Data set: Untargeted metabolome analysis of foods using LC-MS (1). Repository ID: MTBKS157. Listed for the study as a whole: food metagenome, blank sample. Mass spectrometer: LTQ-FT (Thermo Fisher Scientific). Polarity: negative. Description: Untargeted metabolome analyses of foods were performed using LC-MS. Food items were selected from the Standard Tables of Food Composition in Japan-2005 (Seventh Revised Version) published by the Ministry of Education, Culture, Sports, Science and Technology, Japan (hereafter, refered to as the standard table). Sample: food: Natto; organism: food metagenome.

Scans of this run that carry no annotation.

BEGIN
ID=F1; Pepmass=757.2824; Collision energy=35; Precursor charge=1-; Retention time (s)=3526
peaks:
325.308:1000
739.571:514
685.454:507
430.250:434
713.184:429
566.466:349
657.194:320
727.689:319
738.724:289
726.729:244
730.558:232
612.230:215
628.508:208
534.095:199
725.513:197
695.476:185
261.136:183
698.593:166
END

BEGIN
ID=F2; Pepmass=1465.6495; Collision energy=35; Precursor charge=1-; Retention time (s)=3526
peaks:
1447.773:1000
1448.635:773
1435.774:520
1422.347:462
1306.019:442
1108.573:337
1403.947:273
1290.196:236
1271.844:182
1095.842:157
1428.147:155
1417.815:141
592.472:128
898.885:128
1371.409:120
1291.842:118
1390.476:116
1451.532:111
END

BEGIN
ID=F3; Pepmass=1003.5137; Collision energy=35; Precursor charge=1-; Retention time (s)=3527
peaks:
985.438:1000
959.514:868
958.691:476
664.722:387
969.560:365
758.673:331
940.608:318
856.340:290
609.371:281
402.300:263
784.252:246
923.883:226
651.424:215
858.379:204
871.646:201
630.570:195
428.384:193
973.711:193
END

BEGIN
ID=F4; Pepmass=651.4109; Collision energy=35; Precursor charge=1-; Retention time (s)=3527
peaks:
633.469:1000
634.510:373
529.468:303
475.476:264
530.533:168
473.479:159
481.414:142
571.581:139
591.535:137
474.483:123
476.531:101
482.388:98
427.501:68
517.499:51
499.365:51
425.519:50
531.529:48
572.663:47
END

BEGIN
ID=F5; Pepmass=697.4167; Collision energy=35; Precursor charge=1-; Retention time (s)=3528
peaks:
679.502:1000
653.446:395
667.474:343
535.232:291
678.883:267
652.761:192
597.493:191
651.417:178
566.219:174
666.534:170
415.079:131
675.714:130
635.459:116
373.221:114
594.415:109
325.368:69
517.284:67
680.508:67
END

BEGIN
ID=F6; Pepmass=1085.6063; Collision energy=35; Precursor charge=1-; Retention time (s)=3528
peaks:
1067.517:1000
937.464:392
857.607:148
710.555:49
1043.589:38
955.396:23
840.768:13
1041.529:11
1055.665:10
END

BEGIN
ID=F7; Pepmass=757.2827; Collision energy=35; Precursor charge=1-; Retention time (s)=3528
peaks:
738.203:1000
566.499:793
325.116:700
412.506:549
396.340:488
383.252:446
430.387:433
225.140:377
572.374:370
431.110:304
726.369:301
346.058:273
739.144:271
740.632:270
567.383:265
672.783:245
742.672:210
269.150:210
END

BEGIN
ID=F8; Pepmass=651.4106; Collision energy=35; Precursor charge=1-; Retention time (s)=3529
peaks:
633.454:1000
634.441:436
529.485:420
475.509:302
481.440:201
571.558:174
591.412:168
530.518:159
473.419:145
427.410:101
572.427:99
482.462:94
547.516:93
476.514:77
474.804:76
428.467:75
497.733:75
592.564:72
END

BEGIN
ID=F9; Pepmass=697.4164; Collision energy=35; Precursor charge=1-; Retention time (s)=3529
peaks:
679.397:1000
653.345:488
535.131:295
517.388:277
667.401:208
597.417:191
652.722:162
675.820:160
580.501:152
635.395:148
646.059:141
313.112:121
651.390:120
637.288:104
661.186:90
373.150:81
429.321:79
527.753:79
END

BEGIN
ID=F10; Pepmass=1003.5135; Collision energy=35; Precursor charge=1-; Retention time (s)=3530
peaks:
985.449:1000
959.652:574
899.363:345
958.709:226
887.839:225
865.539:198
769.430:181
973.981:150
743.398:118
870.425:106
626.156:93
955.493:80
802.336:79
670.492:78
677.519:75
358.276:68
610.695:66
923.628:64
END

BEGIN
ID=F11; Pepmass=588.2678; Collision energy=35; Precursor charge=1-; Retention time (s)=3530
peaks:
570.290:1000
552.308:198
455.227:32
544.367:11
END

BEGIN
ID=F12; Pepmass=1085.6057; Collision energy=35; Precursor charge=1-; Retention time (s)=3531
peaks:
1067.564:1000
937.489:404
857.575:216
710.401:69
1043.482:27
955.731:20
1041.602:16
1040.685:13
1068.338:11
909.625:11
954.753:10
END

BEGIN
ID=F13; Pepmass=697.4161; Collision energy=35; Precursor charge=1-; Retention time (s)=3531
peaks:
679.466:1000
653.477:843
535.265:368
667.419:260
517.484:250
666.483:230
635.260:206
674.212:158
665.603:152
652.535:145
241.251:118
676.129:102
637.389:84
654.711:79
678.740:79
373.331:78
415.487:77
610.502:71
END

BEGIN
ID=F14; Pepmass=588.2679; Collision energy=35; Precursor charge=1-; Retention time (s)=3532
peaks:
570.283:1000
552.373:192
455.264:35
END

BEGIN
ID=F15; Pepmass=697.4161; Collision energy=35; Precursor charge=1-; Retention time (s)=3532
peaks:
680.477:1000
679.505:316
654.446:261
610.345:216
688.801:194
653.727:184
662.256:171
668.547:170
649.744:168
535.229:122
548.427:117
518.262:114
491.473:109
397.097:104
241.097:101
567.108:100
583.316:98
676.971:89
END

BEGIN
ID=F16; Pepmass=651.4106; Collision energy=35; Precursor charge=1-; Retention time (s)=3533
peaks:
635.526:1000
634.484:482
531.545:312
475.521:197
609.322:190
593.557:182
476.441:178
530.525:157
483.538:142
592.558:129
428.461:126
529.404:118
573.575:113
474.415:108
427.409:99
591.370:93
532.758:87
410.463:72
END

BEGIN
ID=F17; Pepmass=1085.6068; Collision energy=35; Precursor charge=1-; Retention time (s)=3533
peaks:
1067.536:1000
937.475:398
857.680:149
710.577:45
1043.440:23
1041.732:23
955.487:16
954.726:12
1054.814:10
END

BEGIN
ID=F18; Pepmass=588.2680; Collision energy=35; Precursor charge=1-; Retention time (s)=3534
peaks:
570.294:1000
552.275:170
455.246:29
END

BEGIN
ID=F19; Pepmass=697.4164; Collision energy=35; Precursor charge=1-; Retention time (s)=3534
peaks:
654.325:1000
680.463:893
679.451:471
653.438:343
610.423:314
689.341:216
598.463:195
594.575:181
668.528:177
325.288:171
293.772:155
544.424:149
535.414:145
678.432:144
682.106:141
486.035:121
637.268:116
552.284:114
END

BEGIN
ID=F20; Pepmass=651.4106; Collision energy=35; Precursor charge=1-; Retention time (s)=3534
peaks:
635.468:1000
634.592:318
531.453:297
609.501:256
483.573:202
476.552:183
475.453:178
477.516:152
523.954:114
573.450:102
530.428:99
427.485:97
529.385:95
593.508:92
474.500:91
429.501:90
491.370:86
592.607:78
END

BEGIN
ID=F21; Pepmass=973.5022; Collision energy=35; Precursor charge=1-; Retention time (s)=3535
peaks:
707.473:1000
955.549:646
853.539:427
942.762:416
941.982:369
843.579:322
852.596:316
810.562:303
706.097:270
811.490:243
541.605:242
954.512:240
943.577:207
940.570:199
631.626:179
928.638:160
844.437:154
855.555:111
END

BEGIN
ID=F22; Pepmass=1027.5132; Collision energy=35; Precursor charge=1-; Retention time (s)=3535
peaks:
985.591:1000
967.601:773
719.591:44
1008.814:39
923.633:29
1009.598:26
881.622:23
781.463:23
473.409:22
809.539:20
587.519:14
605.438:13
749.592:13
889.469:12
649.596:11
763.615:11
982.997:11
907.405:11
END

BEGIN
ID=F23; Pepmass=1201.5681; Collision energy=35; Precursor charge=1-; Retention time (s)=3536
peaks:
1159.568:1000
967.559:527
1141.584:360
1051.529:318
1013.531:249
995.531:157
923.423:157
1009.587:154
925.535:116
871.480:112
907.476:90
863.533:85
1031.522:69
631.411:67
763.443:61
881.435:56
809.481:55
949.513:54
END

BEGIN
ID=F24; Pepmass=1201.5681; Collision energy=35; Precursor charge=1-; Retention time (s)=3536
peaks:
1159.539:1000
967.454:686
1160.578:533
1141.550:323
968.430:322
1013.486:292
1051.516:242
995.481:210
1142.551:202
1052.570:159
907.397:159
925.478:152
1009.491:147
1014.499:146
923.501:123
871.400:110
863.539:92
996.531:88
END

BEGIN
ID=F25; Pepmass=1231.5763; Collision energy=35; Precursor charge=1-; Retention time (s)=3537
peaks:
1189.601:1000
1171.575:388
1025.511:316
1043.617:313
967.566:274
1051.582:138
1061.666:97
1009.498:95
863.485:87
881.598:87
1085.419:86
1007.601:82
925.422:73
877.580:69
719.500:66
923.443:63
1129.505:59
1212.780:56
END

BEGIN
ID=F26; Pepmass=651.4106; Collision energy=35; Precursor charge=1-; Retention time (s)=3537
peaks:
634.469:1000
635.415:864
530.493:309
476.518:276
475.443:218
477.487:213
609.417:183
592.597:158
531.546:139
474.478:124
482.513:121
572.487:119
483.432:97
410.504:95
518.272:85
524.575:78
523.450:78
573.628:78
END

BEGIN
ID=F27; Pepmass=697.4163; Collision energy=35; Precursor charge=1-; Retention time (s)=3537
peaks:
680.430:1000
654.423:816
679.370:501
668.356:330
676.251:282
610.283:239
667.734:219
662.382:165
614.128:135
569.414:124
387.452:123
451.313:119
636.470:119
454.273:117
689.314:116
483.269:114
653.365:110
567.372:106
END

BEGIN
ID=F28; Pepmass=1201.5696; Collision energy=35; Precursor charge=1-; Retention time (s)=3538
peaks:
1159.603:1000
967.533:627
1141.497:277
1013.628:272
1051.471:254
995.475:233
925.445:182
1009.486:156
871.473:134
863.430:103
1031.509:100
923.518:100
763.396:99
907.525:91
719.457:61
881.458:59
949.508:54
827.572:54
END

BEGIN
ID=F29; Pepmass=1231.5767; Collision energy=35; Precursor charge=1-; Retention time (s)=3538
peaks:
1189.535:1000
1171.520:384
1043.559:314
967.443:239
1025.583:196
1051.486:130
1061.415:80
1085.515:71
1009.647:71
863.535:67
925.503:65
881.492:64
749.514:52
1007.605:49
923.443:44
871.444:35
1147.718:33
1129.379:33
END

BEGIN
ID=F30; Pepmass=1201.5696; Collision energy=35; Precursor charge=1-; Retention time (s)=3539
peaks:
1159.522:1000
967.471:808
1160.560:542
968.546:386
1051.508:369
1013.554:364
1141.577:356
1142.657:246
995.520:241
871.452:239
1009.403:239
1014.596:211
1052.555:202
907.409:149
996.608:147
925.477:144
1010.389:131
923.495:118
END

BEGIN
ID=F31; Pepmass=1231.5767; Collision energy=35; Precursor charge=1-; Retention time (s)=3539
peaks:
1189.525:1000
1190.537:531
1171.498:400
967.426:305
1025.531:301
1043.477:262
1172.542:228
1044.543:152
881.548:110
1051.551:109
1026.465:106
968.501:98
863.441:88
1009.397:76
1061.582:76
923.402:72
1085.399:69
925.521:58
END

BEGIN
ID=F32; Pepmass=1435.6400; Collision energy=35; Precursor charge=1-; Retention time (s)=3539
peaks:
1393.509:1000
1289.460:668
1247.511:544
1375.586:467
1229.557:322
1187.467:291
1331.511:231
1417.532:208
1169.471:187
877.498:170
1273.593:167
1205.474:145
919.399:130
1025.557:113
1085.385:100
967.457:84
1075.433:81
1093.500:74
END

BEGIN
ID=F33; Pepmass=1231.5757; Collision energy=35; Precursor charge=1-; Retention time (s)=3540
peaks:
1189.609:1000
1171.495:435
1043.586:302
1025.572:260
967.562:250
1009.441:116
1051.574:115
881.721:77
1085.559:73
1129.457:65
1061.453:65
863.444:55
923.579:52
925.500:47
871.472:43
749.455:42
1007.468:41
877.583:35
END

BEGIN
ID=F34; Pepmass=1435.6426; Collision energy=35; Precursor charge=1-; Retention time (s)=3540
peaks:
1393.545:1000
1247.506:842
1289.487:605
1375.567:573
1229.437:428
1187.600:270
1417.328:220
1205.455:208
1169.506:208
1331.396:187
877.463:166
967.346:133
1093.402:118
1211.477:99
1273.685:98
1067.516:97
1025.500:93
1033.463:86
END

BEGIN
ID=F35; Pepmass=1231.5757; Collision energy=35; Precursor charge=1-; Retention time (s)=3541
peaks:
1189.521:1000
1190.547:679
1171.540:340
967.485:275
1043.479:250
1025.495:215
1172.607:201
968.497:154
1044.582:149
1026.520:149
1051.433:141
1009.603:132
881.448:103
1052.541:96
1085.512:89
863.506:72
1007.495:70
1061.480:67
END

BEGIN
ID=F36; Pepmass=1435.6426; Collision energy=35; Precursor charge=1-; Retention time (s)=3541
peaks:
1393.588:1000
1394.634:780
1247.473:764
1289.511:519
1229.485:481
1376.552:424
1248.552:415
1290.542:415
1375.470:346
1230.540:341
1332.533:260
1417.388:260
1418.495:215
1188.587:178
1273.575:176
1170.579:170
1187.628:169
877.502:154
END

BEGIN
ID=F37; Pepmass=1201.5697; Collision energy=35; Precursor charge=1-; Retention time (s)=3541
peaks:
1159.569:1000
967.489:745
1051.543:339
1141.571:297
1013.614:286
995.498:227
871.587:154
1009.558:137
925.521:136
907.512:126
923.533:102
763.538:88
1031.590:82
749.490:79
863.452:78
949.370:72
785.310:67
1099.495:66
END

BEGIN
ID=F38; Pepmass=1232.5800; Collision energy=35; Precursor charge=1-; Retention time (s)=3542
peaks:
1189.584:1000
1190.623:701
1171.539:401
1043.481:315
1025.527:271
967.452:263
1172.596:221
1044.544:145
1051.541:130
1026.585:126
968.561:120
881.563:97
1052.536:88
871.570:80
719.658:77
923.649:76
863.392:76
1009.500:75
END

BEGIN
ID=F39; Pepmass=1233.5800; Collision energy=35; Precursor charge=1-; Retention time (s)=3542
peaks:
1190.580:1000
1191.548:467
1172.554:290
1026.520:253
1044.566:247
968.529:219
1189.756:190
1173.624:162
1052.552:149
1045.612:133
1010.502:98
967.596:97
1171.731:92
1086.451:80
1027.546:75
1025.653:62
864.503:61
1062.521:53
END

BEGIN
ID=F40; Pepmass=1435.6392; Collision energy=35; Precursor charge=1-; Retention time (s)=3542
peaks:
1393.639:1000
1247.663:582
1289.534:465
1229.510:446
1375.488:413
1417.417:223
1205.598:203
1187.538:195
1331.410:192
877.465:188
1169.596:158
1271.413:130
967.587:120
1093.481:115
1025.531:94
1273.775:82
1051.632:75
1009.379:75
END

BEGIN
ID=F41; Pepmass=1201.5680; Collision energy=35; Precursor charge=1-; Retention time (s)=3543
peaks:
1159.538:1000
967.456:735
1160.561:604
968.539:450
1051.454:366
1141.514:348
995.488:276
1013.480:266
1142.575:214
1009.430:178
925.473:169
1031.510:167
1052.581:165
871.429:155
923.464:152
1014.589:151
996.520:148
863.458:134
END

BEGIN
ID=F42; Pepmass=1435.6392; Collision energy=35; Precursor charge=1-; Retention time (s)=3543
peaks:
1393.567:1000
1247.616:603
1289.472:524
1375.449:488
1229.521:346
1417.453:301
1394.622:243
1187.533:239
877.596:204
1248.494:195
1376.532:185
1331.461:166
1273.490:137
1169.576:127
1290.446:125
1418.443:123
967.417:123
1205.591:117
END

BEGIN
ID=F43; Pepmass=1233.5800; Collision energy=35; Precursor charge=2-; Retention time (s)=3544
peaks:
1190.601:1000
1191.564:572
1172.524:421
1189.851:386
1044.512:297
1026.541:276
968.489:274
1173.585:188
1052.525:146
1045.565:114
924.642:106
1027.620:93
1025.400:85
882.502:81
1010.508:80
967.511:75
926.522:66
1275.551:62
END

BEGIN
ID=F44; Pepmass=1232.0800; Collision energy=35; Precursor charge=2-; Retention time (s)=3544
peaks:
1189.546:1000
1171.473:382
1043.498:334
967.445:302
1025.535:235
1190.636:170
1051.390:135
863.491:101
1172.550:99
923.413:96
1273.519:78
1129.522:71
1009.595:70
907.541:63
1147.560:60
1085.532:59
881.540:56
925.529:54
END

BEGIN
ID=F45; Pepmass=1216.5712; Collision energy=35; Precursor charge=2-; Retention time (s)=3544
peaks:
1201.516:1000
1202.642:178
1159.633:125
1273.598:80
1189.602:72
1999.703:68
1243.574:39
1160.657:32
1231.577:22
1198.522:18
1043.760:18
1147.640:18
1987.983:17
1117.398:15
1085.560:14
1127.285:12
1171.517:10
1185.678:10
END

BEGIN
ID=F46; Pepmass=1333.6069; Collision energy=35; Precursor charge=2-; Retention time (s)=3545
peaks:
1231.485:1000
1435.515:816
1232.442:239
1433.447:189
1477.104:189
910.134:146
1189.795:123
1189.110:97
1235.898:81
1173.682:79
1298.656:78
1124.430:77
1040.150:65
1973.613:60
1436.266:59
1289.244:53
1892.022:52
1998.527:52
END

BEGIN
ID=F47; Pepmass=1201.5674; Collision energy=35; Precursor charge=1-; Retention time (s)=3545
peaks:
1160.606:1000
968.437:831
1052.521:444
1161.538:436
1142.531:286
1014.579:280
996.562:272
969.537:226
967.395:223
1010.533:201
1160.004:193
926.526:182
872.560:165
908.544:155
1053.492:137
924.484:134
1015.651:129
1143.456:111
END

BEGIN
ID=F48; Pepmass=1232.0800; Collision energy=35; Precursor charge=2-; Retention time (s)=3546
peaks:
1189.527:1000
1171.525:303
1043.458:268
967.417:261
1190.497:229
1025.568:210
1051.616:113
1009.432:84
923.557:84
1172.579:75
1273.531:75
1147.532:64
881.547:61
863.507:60
1061.546:58
1085.479:51
871.585:45
907.557:44
END

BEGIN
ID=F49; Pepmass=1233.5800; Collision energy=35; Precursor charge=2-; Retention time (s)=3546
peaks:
1190.550:1000
1191.579:419
1189.695:310
1044.531:241
968.532:230
1172.566:226
1026.540:224
1052.625:161
1173.625:130
1045.564:101
967.456:96
1010.611:88
1027.525:85
1025.548:73
969.500:73
1171.637:68
1274.617:63
882.610:59
END

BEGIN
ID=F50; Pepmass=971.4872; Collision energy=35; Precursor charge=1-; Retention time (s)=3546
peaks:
851.474:1000
809.647:736
953.548:257
941.280:227
842.659:122
809.039:111
631.494:66
539.597:61
759.052:59
911.083:41
911.715:38
952.559:35
629.457:33
824.490:32
926.468:29
688.513:29
927.487:29
791.619:25
END

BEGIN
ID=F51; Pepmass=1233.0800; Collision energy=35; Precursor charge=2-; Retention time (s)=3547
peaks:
1190.569:1000
1189.615:517
1172.573:343
1026.508:211
1044.477:209
968.542:194
1191.515:187
1025.492:138
1274.567:129
1171.572:121
1052.491:120
1043.521:106
1010.544:93
1273.462:87
967.436:84
1148.571:64
882.588:57
1051.489:56
END

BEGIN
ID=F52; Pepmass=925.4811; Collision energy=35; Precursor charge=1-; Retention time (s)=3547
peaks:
907.427:1000
629.466:748
863.483:302
471.454:263
539.469:259
717.475:221
611.423:173
451.493:155
779.429:153
735.435:84
585.211:57
567.464:55
511.536:42
881.712:41
761.646:41
880.412:31
895.555:28
513.401:23
END

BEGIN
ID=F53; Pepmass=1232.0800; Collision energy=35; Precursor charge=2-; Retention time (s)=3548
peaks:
1189.511:1000
1025.563:279
967.436:260
1190.630:226
1171.500:220
1043.494:207
1051.503:138
1009.401:103
1273.638:102
1044.555:82
907.423:76
1061.580:64
925.438:58
923.578:57
1085.570:57
871.497:55
863.433:49
1172.690:48
END

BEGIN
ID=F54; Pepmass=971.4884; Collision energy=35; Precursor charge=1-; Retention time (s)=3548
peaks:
809.463:1000
851.569:706
953.413:407
941.440:276
927.589:130
611.349:97
842.523:82
631.586:78
951.505:78
629.648:66
911.568:61
653.442:55
758.391:52
949.460:41
561.383:39
840.693:37
647.314:37
821.853:36
END

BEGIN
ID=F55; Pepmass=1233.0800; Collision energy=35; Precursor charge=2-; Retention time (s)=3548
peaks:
1190.523:1000
1189.563:374
1172.565:281
968.444:198
1191.618:180
1044.558:169
1026.616:150
967.505:143
1052.499:131
1274.531:113
1171.658:87
1043.570:82
1025.571:80
924.465:76
1273.576:70
1009.891:66
926.535:57
1051.454:51
END

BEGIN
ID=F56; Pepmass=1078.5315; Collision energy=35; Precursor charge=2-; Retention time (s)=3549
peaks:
1972.281:1000
1958.194:34
1049.606:33
1443.971:26
1048.415:15
1987.123:14
893.416:14
403.149:14
1990.355:12
520.594:10
END

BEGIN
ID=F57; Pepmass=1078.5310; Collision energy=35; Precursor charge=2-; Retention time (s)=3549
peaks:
1969.260:1000
1967.206:389
1955.418:43
1970.873:32
1904.049:27
1057.153:26
1974.411:24
1033.542:23
1987.849:22
1946.356:22
453.562:20
1856.501:17
1921.613:16
555.881:16
1991.431:14
1979.156:12
1041.535:11
END

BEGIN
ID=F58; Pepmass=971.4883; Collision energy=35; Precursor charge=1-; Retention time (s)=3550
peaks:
809.503:1000
851.575:527
953.425:386
941.451:128
909.461:78
539.464:76
629.676:55
911.342:44
842.749:41
611.200:40
555.340:37
928.192:26
487.266:26
637.555:24
689.370:23
596.480:23
927.515:21
627.249:21
END

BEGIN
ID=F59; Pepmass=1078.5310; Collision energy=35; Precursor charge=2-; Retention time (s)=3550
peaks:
1982.805:1000
1035.531:220
1943.282:107
1061.416:94
800.229:70
700.059:66
1064.189:61
754.679:55
871.405:49
1991.014:45
895.419:42
961.114:40
1049.694:40
1991.772:33
565.402:30
1060.767:29
977.333:29
1993.649:28
END

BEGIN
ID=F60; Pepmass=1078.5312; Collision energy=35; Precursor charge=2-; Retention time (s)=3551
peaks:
1986.036:1000
1060.670:978
1048.923:885
1989.353:731
1899.857:563
1984.692:497
1021.297:461
1878.311:460
1731.664:312
1951.911:246
1969.199:243
989.562:209
1980.703:209
1814.773:189
1818.910:179
1034.716:178
1956.246:158
1035.614:137
END
